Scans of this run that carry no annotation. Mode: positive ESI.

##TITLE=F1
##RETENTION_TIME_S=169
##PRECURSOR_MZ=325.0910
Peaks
127.1066: 30
128.0523: 47
129.0454: 30
130.0622: 31
135.0029: 32
150.0117: 32
162.0370: 31
164.1246: 33
172.0442: 70
187.0233: 33
190.0312: 65
191.0336: 31
206.0280: 36
224.0132: 35
262.9946: 30
264.1446: 30
265.2484: 36
267.2646: 54
268.0915: 32
285.2788: 100
296.1490: 36
323.0948: 34
END

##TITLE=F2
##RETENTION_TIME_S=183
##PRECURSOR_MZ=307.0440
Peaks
79.0188: 23
98.9763: 20
100.9657: 26
141.0517: 21
141.9774: 26
175.0335: 33
175.0704: 22
178.0287: 18
187.1233: 19
203.0255: 68
204.0288: 21
219.9884: 100
220.9858: 27
223.1436: 27
261.0146: 81
261.1576: 21
262.0184: 21
273.0981: 21
275.0195: 21
293.1798: 18
305.1574: 47
305.2107: 24
END

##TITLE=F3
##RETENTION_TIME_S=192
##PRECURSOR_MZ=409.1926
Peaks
124.0405: 57
167.0739: 56
187.9982: 68
195.9346: 60
217.0778: 77
235.0844: 64
244.1857: 65
258.0642: 57
302.6932: 65
303.6841: 48
307.0986: 47
328.1198: 56
334.1118: 46
346.0919: 54
350.0007: 52
361.1835: 100
367.1768: 48
387.2037: 48
394.9947: 47
404.2103: 49
406.1808: 47
407.1800: 64
END

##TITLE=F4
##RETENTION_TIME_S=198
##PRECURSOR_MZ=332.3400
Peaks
53.9684: 28
143.8471: 24
171.0972: 23
173.0495: 26
186.0854: 25
189.0840: 73
190.0309: 27
206.9244: 27
219.0980: 28
242.0359: 32
244.1672: 24
244.7521: 29
261.0424: 24
269.1998: 31
270.2748: 23
278.1195: 30
282.1223: 27
306.1093: 27
310.0803: 24
312.1579: 24
319.9540: 26
330.2016: 100
END

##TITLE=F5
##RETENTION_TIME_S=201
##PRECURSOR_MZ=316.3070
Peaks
77.0941: 16
135.0027: 12
147.1133: 15
158.0637: 12
159.0671: 11
172.0746: 12
185.0148: 11
186.1261: 12
196.9694: 11
197.0839: 11
198.0292: 12
198.0905: 32
214.1155: 11
230.0115: 12
247.1267: 12
274.1783: 11
276.9528: 11
277.7746: 11
290.9159: 15
296.2017: 30
301.1999: 15
314.2105: 100
END

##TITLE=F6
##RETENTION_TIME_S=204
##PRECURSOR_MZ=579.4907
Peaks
109.9232: 9
154.8482: 6
205.7840: 7
214.0893: 8
221.1364: 8
262.0753: 7
267.2479: 7
270.1917: 9
290.1561: 9
292.1700: 10
308.2365: 7
310.1700: 7
310.2719: 100
311.2725: 12
311.3042: 7
311.3398: 7
382.9286: 8
409.1700: 8
472.7372: 9
489.2270: 7
509.2226: 11
522.0812: 7
END

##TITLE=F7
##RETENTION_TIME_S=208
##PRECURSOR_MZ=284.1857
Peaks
135.1021: 23
144.0405: 20
146.0342: 20
156.8852: 22
158.0602: 37
159.0680: 32
172.0766: 59
180.0552: 22
183.0708: 27
184.0777: 33
186.0936: 26
188.0775: 21
197.0839: 22
198.0953: 45
199.0629: 100
199.0969: 20
230.9053: 23
242.2542: 21
268.2655: 32
279.8244: 23
282.1472: 53
282.1865: 27
END

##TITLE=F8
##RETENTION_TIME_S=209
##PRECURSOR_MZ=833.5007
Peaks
158.0137: 4
270.2815: 5
292.1646: 16
292.2239: 5
327.9651: 5
349.1937: 5
356.8536: 5
357.2146: 4
369.1013: 6
417.2349: 5
420.2397: 4
422.1998: 5
437.0961: 5
437.1948: 100
438.1973: 28
439.1959: 6
440.7519: 5
441.2067: 6
453.1778: 5
526.1583: 5
562.3522: 5
687.5077: 5
END

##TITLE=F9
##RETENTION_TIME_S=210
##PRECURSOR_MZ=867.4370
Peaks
136.0056: 3
249.1829: 4
286.1673: 3
326.3673: 4
342.7100: 3
348.0235: 3
397.4785: 3
407.2045: 3
432.9794: 3
437.1928: 5
438.1945: 3
449.1966: 3
452.8603: 3
453.1677: 100
453.2414: 3
454.1696: 22
455.1692: 13
456.1684: 7
462.8311: 3
646.6878: 3
813.2078: 3
848.5585: 3
END

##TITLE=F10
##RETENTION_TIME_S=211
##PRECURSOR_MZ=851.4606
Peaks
296.1995: 2
437.1930: 100
438.1966: 37
439.1994: 11
END

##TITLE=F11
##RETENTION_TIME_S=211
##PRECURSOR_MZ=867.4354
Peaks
249.1794: 2
341.8628: 3
372.8488: 2
378.8586: 2
405.8880: 2
437.1924: 4
442.6959: 2
447.6791: 2
453.1666: 100
453.6644: 2
453.9654: 2
454.0926: 3
454.1700: 25
455.1651: 17
456.1710: 4
542.8600: 2
565.1842: 2
693.6401: 3
END

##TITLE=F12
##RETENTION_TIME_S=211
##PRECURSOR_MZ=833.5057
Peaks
156.8376: 5
187.9272: 5
292.1669: 11
294.1819: 21
295.1833: 5
296.1858: 5
319.8148: 5
418.1859: 6
437.1903: 100
438.1979: 36
439.2530: 5
440.1918: 5
441.2987: 5
481.0531: 5
561.3356: 8
561.3668: 5
563.3497: 12
564.3473: 6
566.3817: 7
694.9455: 6
716.6387: 5
761.9641: 5
END

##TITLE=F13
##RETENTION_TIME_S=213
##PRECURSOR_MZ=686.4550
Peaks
108.9177: 2
129.0381: 2
144.0784: 2
161.0138: 3
193.1205: 3
229.8722: 2
257.2974: 2
260.3287: 3
270.1846: 79
271.1905: 14
272.1996: 100
272.2576: 3
273.2036: 24
274.1430: 4
274.1787: 4
274.2030: 4
276.1596: 3
294.9473: 3
437.1916: 9
438.1885: 3
610.4393: 2
684.2131: 2
END

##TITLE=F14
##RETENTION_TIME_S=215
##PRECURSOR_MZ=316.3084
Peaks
160.0379: 12
160.1839: 13
164.9174: 13
165.8130: 13
166.0616: 13
174.8122: 12
176.0666: 14
190.0493: 16
198.0941: 21
225.8143: 16
231.8429: 14
237.0770: 12
251.7514: 15
270.2779: 17
289.2102: 12
295.1620: 11
296.2034: 30
297.2075: 14
298.1501: 11
298.2097: 17
314.2097: 100
314.3661: 13
END

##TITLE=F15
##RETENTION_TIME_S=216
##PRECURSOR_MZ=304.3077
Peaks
88.0853: 16
100.0797: 15
143.1076: 17
146.0600: 17
149.0933: 18
173.1236: 16
175.0804: 14
177.0885: 15
178.0415: 13
201.8827: 15
202.0863: 15
224.2410: 14
245.0873: 13
256.2619: 25
258.1622: 16
258.1880: 24
260.2016: 15
283.1947: 14
286.1758: 14
301.3433: 16
302.1701: 34
302.2699: 100
END

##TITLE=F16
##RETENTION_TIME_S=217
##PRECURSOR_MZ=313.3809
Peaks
54.9210: 37
141.8630: 34
146.0647: 33
167.0577: 36
175.0612: 72
180.9498: 36
186.0546: 34
188.0719: 64
198.0982: 36
200.0690: 47
203.0582: 33
214.0882: 34
227.0805: 35
228.0981: 35
272.1380: 45
272.2037: 34
273.1466: 33
273.1795: 36
277.2229: 34
294.3111: 68
296.1959: 100
296.3282: 63
END

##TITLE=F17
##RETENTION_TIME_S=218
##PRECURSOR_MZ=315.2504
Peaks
134.9835: 26
147.0716: 27
172.0658: 27
175.0654: 47
178.9746: 27
188.0764: 37
197.1555: 39
239.1183: 27
240.1563: 29
249.1834: 37
250.1940: 28
269.1985: 34
270.9187: 29
272.0101: 28
272.2008: 40
273.9101: 29
274.1835: 37
275.2124: 29
279.2375: 31
281.2360: 26
313.2079: 100
313.3602: 72
END

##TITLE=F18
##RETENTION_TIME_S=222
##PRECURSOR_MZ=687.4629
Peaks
270.1861: 25
271.1880: 10
272.1998: 100
273.2037: 28
274.2099: 3
437.1929: 5
539.6265: 2
547.4803: 3
END

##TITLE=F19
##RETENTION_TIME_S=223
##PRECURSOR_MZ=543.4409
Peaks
159.0649: 2
270.1843: 18
271.1903: 3
272.2008: 100
273.2049: 21
274.2065: 2
437.1879: 6
498.4825: 4
END

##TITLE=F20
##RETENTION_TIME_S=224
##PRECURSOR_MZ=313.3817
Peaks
105.1197: 20
106.0857: 57
149.0932: 20
174.9644: 20
175.0622: 27
185.0786: 27
188.0706: 100
189.0726: 44
202.0848: 20
214.0865: 22
214.9477: 28
215.8617: 25
227.9807: 20
229.9980: 20
239.1488: 24
255.1497: 22
255.9958: 24
263.9097: 22
276.8914: 20
294.3108: 35
296.3320: 34
297.3360: 26
END

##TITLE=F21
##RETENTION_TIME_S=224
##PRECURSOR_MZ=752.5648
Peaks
85.9877: 4
223.8953: 3
226.8315: 3
245.3019: 3
311.0637: 3
324.3374: 3
328.9042: 3
337.2355: 11
338.2401: 5
338.3092: 4
351.9670: 3
411.6667: 3
420.9145: 3
433.9749: 3
437.0143: 3
437.0892: 3
437.1926: 100
438.1971: 39
439.1965: 7
439.2342: 4
495.1966: 3
546.9352: 4
END

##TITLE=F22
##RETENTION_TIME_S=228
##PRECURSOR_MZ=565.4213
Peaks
134.9093: 7
182.9598: 10
190.9249: 8
292.1667: 17
293.2049: 14
294.1838: 100
294.9460: 11
295.1867: 18
296.1889: 7
298.2169: 8
309.1051: 11
312.2017: 12
341.9641: 9
391.2881: 8
412.0463: 8
420.8777: 10
437.1945: 14
480.9940: 9
482.3346: 8
505.2764: 9
518.6150: 8
522.1553: 7
END

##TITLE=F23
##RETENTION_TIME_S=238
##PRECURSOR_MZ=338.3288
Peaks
95.0859: 35
126.8728: 41
160.0506: 70
164.0347: 45
165.1246: 36
170.2207: 42
190.0358: 52
197.0554: 63
200.8667: 38
209.9573: 38
219.8860: 48
254.0298: 49
263.0612: 37
263.2161: 45
268.3006: 39
298.0412: 37
310.2476: 35
322.3441: 100
334.3512: 42
336.1692: 39
END

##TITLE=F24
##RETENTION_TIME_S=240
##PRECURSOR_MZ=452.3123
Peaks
95.0839: 8
121.1037: 8
127.9194: 10
135.1133: 8
149.1357: 10
157.9232: 9
158.0532: 10
175.0597: 10
182.0573: 11
214.2256: 10
280.2598: 9
280.2831: 8
311.2587: 91
312.2603: 100
314.2680: 11
340.9284: 11
391.2264: 9
408.0669: 8
410.2523: 8
412.8558: 9
429.9651: 12
449.2121: 8
END

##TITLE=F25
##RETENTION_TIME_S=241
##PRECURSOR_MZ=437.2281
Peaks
119.0870: 89
150.1011: 68
190.9942: 79
207.9375: 86
270.1237: 93
292.0019: 80
301.8000: 80
305.9936: 87
311.2542: 82
318.0340: 79
336.9904: 71
357.3601: 79
364.2499: 73
378.1805: 84
403.8290: 68
406.2361: 68
411.0869: 100
411.9910: 75
413.2197: 82
414.3008: 77
416.2100: 68
417.1117: 84
END

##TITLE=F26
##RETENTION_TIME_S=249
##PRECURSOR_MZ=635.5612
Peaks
158.1308: 6
175.0860: 5
258.7769: 5
260.1654: 15
261.1856: 7
276.9334: 7
284.9727: 5
300.8158: 6
318.1799: 5
320.1953: 18
321.2002: 12
322.3521: 8
329.9526: 5
334.1766: 6
338.3026: 100
339.2515: 6
339.3057: 19
339.3437: 10
396.8308: 6
518.9113: 5
564.4787: 6
568.8030: 5
END

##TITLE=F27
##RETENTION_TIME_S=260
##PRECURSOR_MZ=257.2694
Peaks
96.0875: 14
122.1020: 15
126.9892: 15
130.0637: 16
144.1019: 16
146.0603: 22
147.0697: 32
159.0726: 17
169.9479: 14
175.0634: 100
176.0665: 15
186.0556: 24
188.0738: 18
199.1411: 17
199.9931: 15
200.9142: 13
214.0912: 15
230.2066: 14
238.2516: 14
238.9492: 14
241.0267: 14
255.1214: 13
END

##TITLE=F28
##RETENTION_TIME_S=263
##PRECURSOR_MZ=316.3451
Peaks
90.9656: 12
91.1023: 9
107.0708: 9
131.9080: 11
148.0527: 12
159.0691: 18
163.0241: 10
166.2023: 12
188.0800: 11
211.1028: 10
259.9584: 9
275.9586: 10
277.0240: 10
278.0814: 11
289.1960: 9
296.2857: 10
297.3334: 10
298.3112: 19
307.1040: 9
314.1253: 13
314.2109: 100
314.3061: 9
END

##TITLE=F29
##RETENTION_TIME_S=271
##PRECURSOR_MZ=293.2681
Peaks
93.1144: 13
116.1063: 14
133.0983: 10
143.1233: 10
160.1334: 100
160.1639: 13
161.1368: 21
169.0065: 10
183.0655: 10
198.1193: 11
199.0361: 11
210.0918: 17
214.9874: 11
223.9864: 11
229.1074: 10
233.1304: 10
245.9273: 11
273.2128: 53
276.9198: 11
282.0289: 10
291.1628: 11
291.2065: 38
END

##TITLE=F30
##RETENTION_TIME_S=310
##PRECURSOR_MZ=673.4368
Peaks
93.9782: 46
207.8009: 45
211.1298: 48
315.1054: 64
316.1135: 60
334.1216: 41
358.9939: 41
373.2164: 50
381.2560: 78
382.2574: 43
382.9774: 44
440.7703: 44
446.9197: 50
503.2342: 64
527.3167: 100
527.8997: 42
561.1299: 43
585.9641: 67
589.8719: 45
600.8291: 50
616.2803: 46
658.2043: 45
END

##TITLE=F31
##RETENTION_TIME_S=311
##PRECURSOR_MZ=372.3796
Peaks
44.9954: 39
102.0891: 37
106.0818: 39
129.0893: 100
133.0702: 50
188.0227: 38
217.8873: 41
235.9023: 46
252.8641: 34
263.1159: 33
270.2823: 65
276.1444: 37
311.0923: 37
312.2027: 43
325.9463: 42
345.1658: 39
354.2181: 63
355.2074: 34
355.3199: 50
356.3145: 37
359.7858: 41
365.1877: 33
END

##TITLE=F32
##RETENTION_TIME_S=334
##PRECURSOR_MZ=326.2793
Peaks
84.8663: 8
123.9471: 8
130.9023: 9
143.1123: 8
159.0668: 28
170.8644: 7
172.0745: 84
173.0835: 11
184.0751: 37
185.0903: 8
198.0894: 10
199.1007: 8
200.1031: 9
201.0828: 8
206.1192: 7
248.2391: 8
252.2932: 8
256.2560: 8
285.2806: 13
313.9288: 8
323.0293: 8
324.2307: 100
END

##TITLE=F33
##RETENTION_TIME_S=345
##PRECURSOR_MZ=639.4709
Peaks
131.0748: 43
134.9967: 43
160.2079: 46
319.2305: 48
349.0393: 53
365.1303: 100
389.2283: 57
423.2316: 58
470.7324: 63
491.2095: 44
493.2932: 48
513.2715: 49
518.9034: 54
525.8475: 47
565.9979: 54
582.3938: 49
589.4205: 52
609.5002: 52
635.4459: 49
636.1939: 49
636.4435: 53
636.4886: 54
END

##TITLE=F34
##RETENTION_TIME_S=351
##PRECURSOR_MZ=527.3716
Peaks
111.0706: 58
129.0507: 52
131.0771: 55
133.0849: 70
184.0260: 56
187.0669: 54
200.9521: 51
209.1199: 52
211.1334: 65
225.8240: 52
236.9643: 70
315.1695: 52
381.2526: 100
385.1910: 51
399.0560: 51
403.2682: 77
439.0083: 71
468.8564: 49
491.2404: 50
511.2945: 92
524.2974: 55
525.2855: 65
END

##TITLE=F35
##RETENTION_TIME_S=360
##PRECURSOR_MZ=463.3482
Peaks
153.9295: 64
166.0836: 59
168.9343: 85
188.0618: 51
199.0938: 86
205.8929: 51
206.8762: 65
212.8803: 54
215.0835: 55
249.9214: 57
321.0786: 70
330.9687: 64
338.9178: 100
339.1559: 66
383.1292: 51
385.0750: 61
419.2180: 73
420.1922: 54
442.8484: 57
444.1641: 62
449.4718: 65
454.7177: 74
END

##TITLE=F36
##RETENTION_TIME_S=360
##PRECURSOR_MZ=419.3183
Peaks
133.0643: 64
151.0793: 62
171.0641: 69
175.1110: 64
181.0826: 69
232.9783: 62
245.8958: 100
288.9603: 81
291.1698: 100
293.1389: 81
299.1858: 66
315.0427: 93
316.1597: 66
329.8981: 72
339.1962: 67
351.1804: 69
352.4157: 86
357.8374: 72
391.7529: 78
395.8989: 72
396.9963: 71
417.1876: 88
END

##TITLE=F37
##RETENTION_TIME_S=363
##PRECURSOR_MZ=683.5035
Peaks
173.0741: 80
239.0984: 80
250.8884: 65
282.9484: 84
289.2010: 64
292.1353: 93
300.9820: 100
307.1577: 80
315.1845: 73
378.7299: 89
420.2296: 75
473.9250: 65
491.8947: 76
504.9272: 73
550.9299: 67
553.3376: 95
594.7332: 82
597.3320: 67
612.1426: 73
612.2368: 64
641.1638: 71
663.4719: 85
END

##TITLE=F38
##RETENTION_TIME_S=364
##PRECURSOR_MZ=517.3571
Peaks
133.0895: 10
140.0836: 11
170.0663: 10
240.1310: 19
242.1489: 14
273.8518: 11
300.0847: 12
301.0941: 20
313.0980: 32
327.1088: 17
341.1272: 12
355.1442: 17
365.7509: 14
383.1747: 10
384.1757: 12
447.8872: 11
481.2841: 51
482.2933: 27
499.2957: 100
500.3027: 37
501.3160: 12
515.2937: 21
END

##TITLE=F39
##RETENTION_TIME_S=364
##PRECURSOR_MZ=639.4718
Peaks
129.9818: 83
182.0854: 96
207.2570: 77
236.9432: 75
254.9350: 88
272.1588: 90
287.1402: 69
301.1335: 88
301.1577: 73
308.2497: 79
314.1852: 88
350.1744: 79
366.1315: 75
396.0296: 69
481.8753: 79
486.9156: 77
489.8221: 90
529.8481: 71
594.0338: 100
637.4702: 77
END

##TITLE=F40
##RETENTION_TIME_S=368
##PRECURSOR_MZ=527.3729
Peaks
121.0655: 46
143.9718: 60
211.1271: 74
227.1083: 55
254.1440: 50
255.1250: 50
300.0943: 54
302.1418: 46
331.2394: 53
339.2797: 47
357.2170: 53
381.2608: 100
403.2256: 53
421.8079: 48
477.0860: 48
484.5815: 49
495.2965: 46
498.4987: 48
506.0257: 53
509.3166: 67
524.8892: 54
525.2826: 71
END

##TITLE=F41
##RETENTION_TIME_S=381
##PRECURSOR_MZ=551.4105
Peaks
105.0035: 55
130.9816: 57
156.0797: 55
157.0856: 57
177.1099: 60
188.1027: 69
243.1144: 61
264.8655: 67
301.3096: 57
379.1692: 78
413.2185: 59
446.3642: 59
447.1884: 65
465.2365: 61
470.2194: 55
496.1616: 63
501.3115: 63
509.9778: 64
516.8711: 70
532.5399: 60
548.4100: 100
549.2979: 99
END

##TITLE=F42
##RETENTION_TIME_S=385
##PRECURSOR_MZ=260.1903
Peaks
92.0679: 36
114.0175: 28
130.0906: 33
144.0609: 35
147.0736: 28
148.0729: 37
150.0589: 35
151.0501: 33
163.0566: 29
164.0618: 34
175.0654: 100
176.0668: 49
188.0700: 40
206.1045: 28
217.1460: 38
223.0941: 31
227.0788: 34
232.1776: 29
235.1613: 34
249.1485: 36
254.9036: 31
258.1498: 46
END

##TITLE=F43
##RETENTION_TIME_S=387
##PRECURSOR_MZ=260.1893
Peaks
88.0799: 23
92.9444: 23
116.1112: 29
129.0601: 25
151.0491: 46
159.0468: 27
162.0065: 25
163.1558: 25
164.0638: 25
175.0619: 100
185.0835: 27
186.9260: 25
188.0670: 47
189.0730: 25
192.9641: 26
215.9631: 23
218.1058: 29
242.1354: 27
252.1158: 27
258.1500: 34
258.1861: 23
258.2759: 28
END

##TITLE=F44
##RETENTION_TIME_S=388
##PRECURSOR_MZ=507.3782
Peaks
111.9744: 29
120.0461: 21
127.0338: 20
170.0977: 23
171.0605: 42
171.1399: 49
188.1085: 21
195.0343: 23
215.1043: 26
236.0898: 21
243.1241: 21
258.1509: 21
276.1619: 24
287.1508: 25
304.1884: 100
345.7693: 22
360.0734: 21
395.7887: 21
439.8604: 21
441.9998: 23
449.8366: 22
487.3599: 23
END

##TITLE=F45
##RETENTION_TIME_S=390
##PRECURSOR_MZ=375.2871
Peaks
91.0265: 79
169.8901: 71
179.9974: 81
190.0289: 68
209.1866: 68
250.1356: 68
260.9524: 66
289.1501: 89
295.2003: 79
301.1717: 71
305.0167: 74
308.9840: 73
313.1177: 74
315.1914: 100
316.1918: 65
327.2224: 73
329.2122: 95
333.9911: 65
339.8418: 69
341.2481: 82
372.2858: 66
373.1859: 71
END

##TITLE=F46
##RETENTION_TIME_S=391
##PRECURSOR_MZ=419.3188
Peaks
102.1001: 49
111.0413: 69
130.0152: 44
187.0998: 43
221.0568: 58
229.1132: 51
260.9585: 48
281.6909: 62
290.0112: 59
293.1367: 100
301.0644: 52
305.8544: 43
306.3209: 64
333.9908: 48
363.2020: 49
378.7448: 74
381.0406: 52
381.9072: 47
416.3795: 47
417.1545: 54
417.2648: 52
417.3827: 53
END

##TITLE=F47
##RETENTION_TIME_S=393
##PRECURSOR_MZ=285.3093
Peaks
107.9661: 24
113.0568: 21
117.0907: 18
127.1075: 19
128.0582: 18
156.1343: 25
175.0613: 100
186.0575: 29
187.0589: 21
202.0844: 19
203.1015: 16
205.9955: 18
229.2185: 16
256.8126: 16
258.2782: 16
259.9501: 22
265.2799: 26
283.1184: 22
283.1418: 27
283.1720: 16
283.2322: 19
283.3126: 17
END

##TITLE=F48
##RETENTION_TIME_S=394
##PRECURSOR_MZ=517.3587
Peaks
88.9877: 7
194.0848: 7
242.1535: 10
300.0933: 21
302.0959: 7
313.0963: 17
314.1043: 10
314.8661: 7
316.2091: 7
323.1111: 9
327.1177: 19
369.1643: 11
383.1715: 10
385.1923: 17
411.2010: 9
465.2921: 8
481.2828: 20
482.2780: 12
499.2961: 100
500.2971: 45
501.2968: 8
503.3224: 9
END

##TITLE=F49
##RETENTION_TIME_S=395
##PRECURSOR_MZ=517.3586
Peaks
300.0866: 8
301.0970: 18
313.0979: 15
314.0998: 8
315.1131: 6
327.1140: 7
328.1109: 5
341.1282: 17
342.1330: 5
355.1390: 6
356.1470: 6
361.3577: 5
383.1719: 12
385.1927: 5
399.2047: 5
411.2141: 5
412.2070: 5
481.2867: 24
482.2941: 11
499.2958: 100
500.2993: 28
501.2990: 6
END

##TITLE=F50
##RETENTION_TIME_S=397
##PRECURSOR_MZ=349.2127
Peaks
96.9867: 56
122.0554: 54
135.0060: 62
158.9638: 53
161.1386: 74
184.9450: 56
219.1055: 54
246.1484: 60
249.9935: 75
268.9904: 100
269.1992: 56
272.9205: 66
277.1839: 71
277.9563: 63
278.1387: 69
308.8750: 59
311.2013: 87
315.3568: 59
322.8956: 88
324.3524: 78
324.9762: 66
327.1534: 72
END

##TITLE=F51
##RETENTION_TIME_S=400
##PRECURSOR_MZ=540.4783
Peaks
266.1524: 40
270.2758: 55
283.2576: 73
313.0956: 78
323.1125: 42
327.1052: 36
330.0986: 40
338.1049: 38
340.3168: 66
341.3289: 42
351.1131: 59
367.1420: 73
383.1780: 81
395.1614: 36
399.1656: 38
411.2104: 55
423.2111: 45
437.2323: 53
451.2309: 47
480.3127: 36
507.3009: 43
525.3089: 100
END

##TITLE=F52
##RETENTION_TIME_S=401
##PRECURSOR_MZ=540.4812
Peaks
170.8296: 17
175.0939: 17
191.9448: 18
300.0955: 34
312.0928: 27
313.0983: 50
329.0950: 17
337.1013: 23
340.3211: 30
341.3205: 31
353.1239: 17
360.1136: 17
383.1749: 36
388.0197: 17
411.2068: 44
437.2252: 18
454.9373: 18
498.4856: 23
510.0080: 20
513.2529: 17
525.3113: 100
526.3257: 38
END

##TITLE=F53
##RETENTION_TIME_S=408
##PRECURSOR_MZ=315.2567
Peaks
117.0689: 26
119.0452: 26
141.1264: 24
151.9241: 32
155.1167: 26
170.0954: 28
175.0627: 52
189.0758: 28
208.7721: 32
231.0235: 30
250.9383: 27
257.9267: 26
264.1308: 25
269.0068: 25
273.1048: 27
273.8188: 26
294.8411: 28
296.3308: 28
299.2648: 28
313.2153: 100
313.3537: 31
313.6597: 26
END

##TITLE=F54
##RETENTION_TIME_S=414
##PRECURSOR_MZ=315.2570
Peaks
133.8689: 21
153.0520: 23
158.0547: 22
175.0652: 27
187.0945: 22
188.0656: 49
188.9962: 21
200.0959: 22
227.1000: 25
233.1121: 25
247.1173: 24
255.9976: 27
256.2584: 19
256.9341: 20
277.1644: 22
284.2481: 22
295.2310: 18
296.3267: 44
310.9315: 21
313.2137: 100
313.2971: 23
313.3533: 51
END

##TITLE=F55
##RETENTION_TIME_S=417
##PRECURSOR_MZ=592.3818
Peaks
134.9968: 81
147.0805: 78
220.0992: 62
221.1435: 66
293.2171: 77
305.2491: 62
309.2077: 100
319.2733: 81
321.0605: 62
323.0745: 95
349.1882: 60
353.0134: 59
377.1317: 88
391.4535: 62
419.2748: 74
491.1922: 64
514.7875: 67
515.1668: 62
548.3011: 63
553.2803: 63
558.6567: 71
590.4336: 59
END

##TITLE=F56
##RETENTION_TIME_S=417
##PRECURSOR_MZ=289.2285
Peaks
111.1137: 48
129.9338: 40
130.0631: 52
133.0527: 41
141.1145: 58
142.1303: 40
145.9895: 49
147.0648: 44
158.1247: 61
160.1300: 44
175.0614: 100
176.0661: 88
177.0788: 42
184.0802: 42
188.0714: 49
201.9152: 60
222.1467: 43
240.8301: 42
242.0142: 40
273.2113: 72
287.1845: 50
287.3067: 41
END

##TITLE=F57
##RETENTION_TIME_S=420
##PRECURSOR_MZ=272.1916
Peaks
72.0852: 71
111.1147: 67
135.9417: 65
138.1381: 61
142.0544: 85
147.1071: 68
166.0609: 81
173.0868: 99
179.8556: 100
182.0571: 64
183.0638: 82
185.0803: 89
186.0751: 75
187.0235: 65
187.1541: 64
197.2352: 63
199.0585: 63
207.1137: 71
235.1242: 86
238.0868: 67
264.1566: 78
270.1834: 78
END

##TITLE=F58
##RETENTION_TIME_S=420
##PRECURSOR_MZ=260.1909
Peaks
146.0640: 28
151.9756: 28
158.0570: 27
159.0669: 26
163.0487: 35
175.0618: 100
176.0718: 51
181.1280: 43
181.8222: 34
184.0289: 36
193.1213: 33
197.9624: 28
199.1343: 33
214.7888: 34
216.1674: 33
217.9467: 26
219.1792: 34
228.0152: 40
230.9176: 29
236.9154: 29
258.1568: 39
258.2751: 30
END

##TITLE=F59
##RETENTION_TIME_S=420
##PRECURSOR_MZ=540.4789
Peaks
270.1828: 20
270.2744: 23
284.0969: 20
299.0824: 33
300.0838: 29
310.9136: 20
313.1013: 37
339.1138: 27
340.1163: 31
351.1158: 28
365.1307: 28
383.1778: 20
411.2075: 51
412.2158: 27
423.2066: 38
433.1998: 21
437.2353: 30
498.4790: 29
507.2995: 55
509.3251: 31
525.3104: 100
526.3066: 60
END

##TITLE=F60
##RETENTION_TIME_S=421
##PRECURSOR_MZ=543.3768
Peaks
182.0606: 32
266.1563: 17
300.0904: 16
301.0936: 16
313.0970: 39
314.1048: 16
325.0945: 19
329.0905: 14
339.1069: 21
393.1598: 14
411.2050: 39
412.2130: 16
424.2098: 20
426.2293: 15
437.2174: 30
507.3096: 21
508.3093: 17
510.3171: 19
525.3088: 100
526.3128: 41
540.4210: 73
541.4247: 23
END

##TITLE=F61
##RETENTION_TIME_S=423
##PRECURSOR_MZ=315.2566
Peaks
118.0680: 58
122.8591: 48
133.0986: 61
144.0988: 51
146.0640: 61
162.0543: 61
168.9445: 76
174.0578: 48
175.0615: 76
188.0739: 100
188.9057: 61
189.8750: 54
207.9105: 66
208.9331: 53
212.0652: 49
225.1460: 46
236.0128: 65
238.7934: 82
242.0760: 57
260.9134: 46
289.0312: 51
313.2166: 66
END

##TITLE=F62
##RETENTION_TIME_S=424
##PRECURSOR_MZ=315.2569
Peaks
66.9126: 39
111.0832: 30
117.0691: 38
146.0598: 37
148.0134: 34
148.0400: 48
148.0715: 38
162.0542: 30
163.0588: 32
182.1066: 31
195.1227: 32
198.0323: 52
202.8549: 31
212.9381: 34
254.1919: 49
255.8855: 36
292.2025: 33
295.1861: 35
296.3266: 85
299.2646: 34
313.2039: 100
313.3598: 45
END

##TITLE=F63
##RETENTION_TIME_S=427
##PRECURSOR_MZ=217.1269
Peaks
95.9078: 63
98.0809: 62
110.0723: 62
128.9533: 51
129.0640: 54
137.0897: 49
158.9509: 46
164.9235: 55
165.9574: 84
174.0116: 55
181.0150: 46
201.0843: 59
201.1717: 64
215.0828: 100
215.1250: 63
215.1733: 49
END

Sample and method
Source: Pseudomonas
Mass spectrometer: maXis
Preparation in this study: Bacterial cultures extracted with ethyl acetate or methanol; LC-MS on a maXis qTOF.
Extract: ethyl acetate
Study: Pseudomonas Isolates HumanLung CF
